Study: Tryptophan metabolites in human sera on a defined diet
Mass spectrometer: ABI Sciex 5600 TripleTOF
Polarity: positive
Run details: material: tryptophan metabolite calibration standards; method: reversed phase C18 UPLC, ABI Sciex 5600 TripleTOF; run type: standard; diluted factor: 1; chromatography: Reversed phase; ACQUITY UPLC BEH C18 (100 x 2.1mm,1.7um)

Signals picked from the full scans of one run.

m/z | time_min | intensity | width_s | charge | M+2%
171.166 | 4.22 | 1.5e2 | 44 | - | -
113.045 | 4.22 | 1.4e2 | 21 | - | -
116.938 | 4.22 | 1.2e2 | 44 | - | -
115.098 | 4.22 | 1.2e2 | 18 | - | -
141.083 | 4.22 | 1.2e2 | 41 | - | -
184.118 | 4.22 | 1.1e2 | 32 | - | -
239.265 | 4.22 | 1.1e2 | 23 | - | -
137.978 | 4.22 | 1.1e2 | 23 | - | -
162.990 | 4.22 | 9.9e1 | 21 | - | -
188.113 | 4.22 | 9.7e1 | 11 | - | -
178.143 | 4.22 | 9.4e1 | 60 | - | -
143.004 | 4.22 | 8.4e1 | 30 | - | -
135.094 | 4.22 | 8.2e1 | 48 | - | -
79.060 | 4.22 | 4.3e1 | 11 | - | -
172.011 | 4.26 | 2.1e2 | 55 | - | -
85.035 | 4.26 | 5.4e1 | 16 | - | -
200.098 | 4.30 | 2.3e2 | 18 | - | -
186.007 | 4.30 | 2.2e2 | 14 | - | -
135.010 | 4.30 | 2.2e2 | 14 | - | -
182.983 | 4.30 | 2.2e2 | 30 | - | -
253.208 | 4.30 | 2.1e2 | 21 | - | -
171.098 | 4.30 | 2.1e2 | 14 | - | -
158.134 | 4.30 | 2.0e2 | 14 | - | -
154.103 | 4.30 | 2.0e2 | 23 | - | -
131.964 | 4.30 | 1.9e2 | 11 | - | -
53.847 | 4.30 | 1.8e2 | 53 | - | -
118.975 | 4.30 | 1.8e2 | 16 | - | -
131.942 | 4.30 | 1.7e2 | 16 | - | -
95.980 | 4.30 | 1.6e2 | 16 | - | -
114.066 | 4.30 | 1.6e2 | 9 | - | -
371.361 | 4.30 | 1.6e2 | 23 | - | -
116.082 | 4.30 | 1.5e2 | 39 | - | -
283.210 | 4.30 | 1.4e2 | 16 | - | -
151.126 | 4.30 | 1.3e2 | 25 | - | -
230.919 | 4.30 | 1.2e2 | 18 | - | -
100.120 | 4.30 | 1.1e2 | 23 | - | -
88.082 | 4.30 | 1.0e2 | 41 | - | -
81.076 | 4.30 | 9.7e1 | 32 | - | -
133.042 | 4.30 | 9.3e1 | 21 | - | -
186.134 | 4.33 | 5.9e1 | 37 | - | -
217.184 | 4.33 | 5.5e1 | 28 | - | -
341.137 | 4.41 | 1.6e2 | 92 | - | -
156.118 | 4.41 | 1.0e2 | 51 | - | -
185.982 | 4.41 | 5.9e1 | 25 | - | -
276.943 | 4.45 | 2.0e2 | 25 | - | -
207.973 | 4.45 | 1.9e2 | 16 | - | -
194.140 | 4.45 | 1.7e2 | 11 | - | -
206.047 | 4.45 | 1.4e2 | 69 | - | -
170.135 | 4.45 | 1.3e2 | 23 | - | -
270.314 | 4.45 | 1.3e2 | 21 | - | -
116.975 | 4.45 | 1.3e2 | 14 | - | -
153.110 | 4.45 | 1.2e2 | 11 | - | -
236.196 | 4.45 | 1.2e2 | 16 | - | -
158.097 | 4.45 | 1.1e2 | 60 | - | -
180.124 | 4.45 | 1.1e2 | 9 | - | -
224.095 | 4.45 | 1.1e2 | 11 | - | -
293.892 | 4.45 | 1.0e2 | 9 | - | -
121.076 | 4.45 | 9.8e1 | 18 | - | -
184.982 | 4.45 | 9.8e1 | 28 | - | -
111.090 | 4.45 | 9.1e1 | 18 | - | -
119.098 | 4.45 | 8.8e1 | 18 | - | -
160.114 | 4.45 | 8.8e1 | 14 | - | -
109.075 | 4.45 | 8.7e1 | 30 | - | -
132.016 | 4.45 | 8.6e1 | 48 | - | -
105.944 | 4.45 | 8.3e1 | 23 | - | -
166.104 | 4.45 | 7.4e1 | 44 | - | -
75.049 | 4.45 | 6.7e1 | 23 | - | -
356.120 | 4.45 | 6.6e1 | 23 | - | -
253.936 | 4.45 | 6.4e1 | 14 | - | -
133.961 | 4.45 | 5.3e1 | 23 | - | -
125.107 | 4.45 | 5.2e1 | 14 | - | -
128.083 | 4.49 | 8.8e1 | 21 | - | -
133.114 | 4.49 | 6.0e1 | 28 | - | -
141.110 | 4.49 | 5.2e1 | 25 | - | -
185.210 | 4.49 | 4.7e1 | 23 | - | -
279.192 | 4.53 | 1.8e2 | 18 | - | -
127.973 | 4.53 | 1.3e2 | 16 | - | -
281.086 | 4.53 | 1.2e2 | 18 | - | -
373.147 | 4.53 | 1.2e2 | 28 | - | -
195.143 | 4.53 | 1.1e2 | 14 | - | -
271.296 | 4.53 | 1.0e2 | 51 | - | -
201.031 | 4.53 | 9.6e1 | 28 | - | -
163.129 | 4.53 | 6.8e1 | 14 | - | -
201.889 | 4.53 | 5.9e1 | 11 | - | -
135.130 | 4.53 | 5.4e1 | 16 | - | -
143.951 | 4.56 | 1.2e2 | 32 | - | -
218.131 | 4.56 | 9.9e1 | 18 | - | -
215.995 | 4.56 | 9.7e1 | 34 | - | -
70.070 | 4.56 | 6.4e1 | 46 | - | -
195.968 | 4.60 | 1.4e2 | 28 | - | -
211.131 | 4.60 | 1.2e2 | 23 | - | -
171.099 | 4.60 | 1.2e2 | 18 | - | -
152.085 | 4.68 | 1.3e2 | 34 | - | -
127.987 | 4.68 | 9.4e1 | 16 | - | -
173.998 | 4.68 | 9.3e1 | 16 | - | -
122.093 | 4.68 | 8.8e1 | 14 | - | -
229.242 | 4.68 | 5.7e1 | 18 | - | -
191.955 | 4.72 | 1.5e2 | 39 | - | -
176.996 | 4.72 | 1.1e2 | 37 | - | -
279.194 | 4.72 | 7.4e1 | 14 | - | -
